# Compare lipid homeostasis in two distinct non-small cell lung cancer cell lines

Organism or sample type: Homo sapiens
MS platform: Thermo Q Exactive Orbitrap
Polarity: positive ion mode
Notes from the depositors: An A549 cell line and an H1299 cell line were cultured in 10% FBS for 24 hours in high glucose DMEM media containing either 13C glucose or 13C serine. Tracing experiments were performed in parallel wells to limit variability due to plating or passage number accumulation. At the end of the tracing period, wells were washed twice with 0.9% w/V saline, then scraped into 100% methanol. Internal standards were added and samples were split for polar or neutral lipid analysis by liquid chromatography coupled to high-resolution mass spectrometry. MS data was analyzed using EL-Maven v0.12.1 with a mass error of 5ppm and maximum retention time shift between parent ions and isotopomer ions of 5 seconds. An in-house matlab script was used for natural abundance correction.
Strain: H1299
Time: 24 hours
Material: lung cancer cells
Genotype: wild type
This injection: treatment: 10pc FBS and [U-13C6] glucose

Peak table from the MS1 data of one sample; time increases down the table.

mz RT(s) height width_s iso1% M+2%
538.5224 849 3.7e5 5 - -
542.5358 849 3.6e5 5 - -
1505.1149 849 3.3e5 3 - -
545.5460 849 3.0e5 5 - -
547.5529 849 2.6e5 5 - -
791.6989 849 1.3e6 6 43 81
850.6339 849 1.2e6 18 - -
523.4724 849 1.1e6 5 45 -
889.6516 849 6.0e5 8 - -
536.5158 849 5.3e5 5 - -
789.6672 849 5.2e5 5 - -
548.5561 849 3.5e5 6 - -
526.4823 849 3.2e5 5 - -
897.7307 849 3.0e5 7 - -
938.6639 849 2.9e5 5 70 76
796.7388 850 2.1e6 14 59 -
846.6221 850 1.3e6 12 - -
872.6379 850 1.0e6 19 58 77
790.6953 850 9.9e5 6 - -
621.5924 850 9.3e5 5 36 -
816.5891 850 7.2e5 6 58 -
855.6495 850 5.8e5 16 63 -
540.5296 850 3.8e5 7 - -
791.6735 850 3.4e5 4 - -
803.5649 850 2.8e5 7 - -
943.6813 850 2.6e5 5 - -
786.6817 850 1.7e6 6 - -
598.6042 850 7.9e5 4 - -
835.6714 850 4.4e5 6 65 -
883.7634 850 3.2e5 18 - -
580.5936 851 8.4e5 4 - -
860.6147 851 6.4e5 6 61 -
854.6467 851 4.3e5 15 - -
515.4130 852 1.4e6 5 41 -
697.3656 852 9.8e5 5 34 -
565.5672 852 2.9e5 7 - -
532.4395 852 1.0e6 5 31 -
878.6580 852 6.1e5 17 80 -
855.6891 853 2.3e6 6 43 47
848.6652 853 2.3e6 6 - -
